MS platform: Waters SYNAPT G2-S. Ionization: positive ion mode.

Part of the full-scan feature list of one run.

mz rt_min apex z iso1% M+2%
401.152 9.40 3.4e2 - - -
355.244 9.46 1.1e3 - - -
467.299 9.46 8.2e2 - - -
425.243 9.46 6.6e2 - - -
156.043 9.46 6.4e2 - - -
361.237 9.46 4.2e2 - - -
303.104 9.46 3.5e2 - - -
221.115 9.46 3.2e2 - - -
333.334 9.46 2.8e2 - - -
171.149 9.54 2.0e3 - - -
427.245 9.54 1.9e3 1 30 -
114.067 9.54 1.5e3 - - -
443.216 9.54 9.1e2 - - -
351.250 9.54 7.4e2 - - -
207.110 9.54 7.2e2 - - -
429.199 9.54 6.3e2 - - -
287.100 9.54 5.3e2 - - -
152.022 9.54 4.5e2 - - -
445.167 9.54 3.7e2 - - -
157.084 9.54 3.4e2 - - -
305.245 9.60 1.6e3 - - -
339.248 9.60 1.3e3 - - -
383.275 9.60 1.0e3 - - -
353.209 9.60 8.1e2 - - -
138.056 9.60 6.4e2 - - -
427.304 9.60 5.4e2 - - -
447.222 9.60 5.4e2 - - -
382.315 9.60 5.4e2 - - -
359.205 9.60 4.5e2 - - -
302.078 9.60 4.1e2 - - -
533.220 9.60 3.8e2 - - -
153.065 9.60 3.8e2 - - -
229.156 9.60 3.7e2 - - -
309.081 9.60 3.5e2 - - -
279.093 9.68 1.8e3 1 28 -
337.104 9.68 1.4e3 - - -
187.126 9.68 1.3e3 - - -
236.167 9.68 9.3e2 - - -
216.837 9.68 8.7e2 - - -
252.876 9.68 7.5e2 - - -
623.377 9.68 6.3e2 - - -
415.277 9.68 4.8e2 - - -
251.125 9.68 4.4e2 - - -
257.100 9.68 4.2e2 - - -
185.889 9.68 4.1e2 - - -
360.363 9.68 4.0e2 - - -
347.130 9.68 3.7e2 - - -
388.850 9.68 2.8e2 - - -
144.102 9.74 1.6e3 - - -
200.863 9.74 1.6e3 - - -
360.243 9.74 1.3e3 - - -
369.260 9.74 8.8e2 - - -
224.029 9.74 8.7e2 - - -
148.113 9.74 8.3e2 - - -
220.112 9.74 7.1e2 - - -
471.329 9.74 7.1e2 - - -
350.256 9.74 6.1e2 - - -
132.078 9.74 5.5e2 - - -
259.152 9.74 3.8e2 - - -
329.195 9.74 3.7e2 - - -
258.822 9.74 3.5e2 - - -
149.109 9.74 3.1e2 - - -
250.177 9.79 1.5e3 - - -
481.314 9.79 1.5e3 - - -
353.266 9.79 1.5e3 - - -
282.221 9.79 1.2e3 - - -
187.094 9.79 5.9e2 - - -
177.114 9.79 5.1e2 - - -
336.838 9.79 4.8e2 - - -
787.582 9.79 4.5e2 - - -
227.125 9.79 4.5e2 - - -
150.977 9.79 3.7e2 - - -
549.412 9.87 9.6e2 - - -
189.052 9.87 4.1e2 - - -
489.193 9.87 4.0e2 - - -
153.102 9.87 3.5e2 - - -
164.144 9.87 3.4e2 - - -
151.087 9.87 3.2e2 - - -
456.837 9.87 2.5e2 - - -
327.100 9.93 2.0e3 1 19 -
171.100 9.93 1.5e3 - - -
379.114 9.93 6.9e2 - - -
268.850 9.93 6.6e2 - - -
343.073 9.93 5.7e2 - - -
320.864 9.93 5.6e2 - - -
139.123 9.93 4.1e2 - - -
451.302 9.93 3.5e2 - - -
136.022 10.01 5.9e2 - - -
193.133 10.01 4.8e2 - - -
761.562 10.01 3.8e2 - - -
293.173 10.01 3.5e2 - - -
181.072 10.01 3.1e2 - - -
120.082 10.01 2.6e2 - - -
466.317 10.07 1.9e3 - - -
166.085 10.07 1.6e3 - - -
745.591 10.07 1.3e3 - - -
343.132 10.07 1.3e3 - - -
289.123 10.07 1.2e3 - - -
176.119 10.07 9.4e2 - - -
421.234 10.07 8.7e2 - - -
162.103 10.07 8.0e2 - - -
136.049 10.07 6.8e2 - - -
359.104 10.07 5.9e2 - - -
307.186 10.07 4.7e2 - - -
194.129 10.07 4.5e2 - - -
104.071 10.07 4.3e2 - - -
291.156 10.07 3.8e2 - - -
147.092 10.07 3.7e2 - - -
165.103 10.07 3.7e2 - - -
132.080 10.07 3.5e2 - - -
287.104 10.07 3.5e2 - - -
279.158 10.07 3.5e2 - - -
338.108 10.07 2.9e2 - - -
239.089 10.15 6.9e2 - - -
255.120 10.15 6.0e2 - - -
427.261 10.15 5.5e2 - - -
259.116 10.15 5.1e2 - - -
427.207 10.15 5.1e2 - - -
449.196 10.15 4.1e2 - - -
178.135 10.15 4.0e2 - - -
137.071 10.15 3.7e2 - - -
478.837 10.15 3.4e2 - - -
262.182 10.15 2.8e2 - - -
349.180 10.15 2.4e2 - - -
385.235 10.21 1.5e3 - - -
243.120 10.21 1.2e3 - - -
174.082 10.21 6.6e2 - - -
216.129 10.21 6.3e2 - - -
164.119 10.21 6.1e2 - - -
377.119 10.21 3.9e2 - - -
331.105 10.21 3.7e2 - - -
261.148 10.21 3.6e2 - - -
313.161 10.21 3.4e2 - - -
166.109 10.21 3.3e2 - - -
734.798 10.21 2.6e2 - - -
495.338 10.26 1.7e3 - - -
273.094 10.26 1.7e3 - - -
383.314 10.26 1.5e3 - - -
199.181 10.26 1.3e3 - - -
339.288 10.26 6.9e2 - - -
226.159 10.26 5.4e2 - - -
373.219 10.26 4.7e2 - - -
359.200 10.26 3.3e2 - - -
232.811 10.26 2.3e2 - - -
213.146 10.34 1.2e3 - - -
150.978 10.34 5.6e2 - - -
245.137 10.34 4.9e2 - - -
421.147 10.34 3.6e2 - - -
118.066 10.34 3.5e2 - - -
317.137 10.34 3.0e2 - - -
719.518 10.34 3.0e2 - - -
143.960 10.34 2.8e2 - - -
155.155 10.34 2.7e2 - - -
134.097 10.34 2.4e2 - - -
175.132 10.40 5.5e2 - - -
472.810 10.40 3.8e2 - - -
770.848 10.40 3.8e2 - - -
624.846 10.40 3.4e2 - - -
122.072 10.40 3.3e2 - - -
339.158 10.40 3.1e2 - - -
128.954 10.40 2.9e2 - - -
201.074 10.48 9.1e2 - - -
352.897 10.48 7.4e2 - - -
285.131 10.48 5.6e2 - - -
333.334 10.48 3.1e2 - - -
760.825 10.48 2.6e2 - - -
172.113 10.48 2.4e2 - - -
610.185 10.54 5.9e2 - - -
136.112 10.54 5.8e2 - - -
650.843 10.54 5.0e2 - - -
179.118 10.54 4.9e2 - - -
130.065 10.54 4.2e2 - - -
192.138 10.54 3.6e2 - - -
540.797 10.54 3.1e2 - - -
164.106 10.54 2.7e2 - - -
165.139 10.54 2.6e2 - - -
230.248 10.62 1.3e3 - - -
227.124 10.62 4.9e2 - - -
121.040 10.62 4.7e2 - - -
293.171 10.62 4.4e2 - - -
150.092 10.62 4.1e2 - - -
598.835 10.62 3.8e2 - - -
410.849 10.62 3.4e2 - - -
189.053 10.62 3.4e2 - - -
126.088 10.62 2.8e2 - - -
792.765 10.62 2.8e2 - - -
692.831 10.62 2.5e2 - - -
307.185 10.62 2.5e2 - - -
184.112 10.62 2.4e2 - - -
158.097 10.67 1.4e3 - - -
375.214 10.67 1.2e3 1 28 -
397.329 10.67 1.0e3 - - -
441.353 10.67 7.7e2 - - -
139.098 10.67 5.3e2 - - -
114.092 10.67 3.5e2 - - -
182.058 10.67 3.4e2 - - -
100.076 10.67 3.0e2 - - -
165.050 10.67 2.9e2 - - -
166.134 10.67 2.8e2 - - -
133.086 10.67 2.1e2 - - -
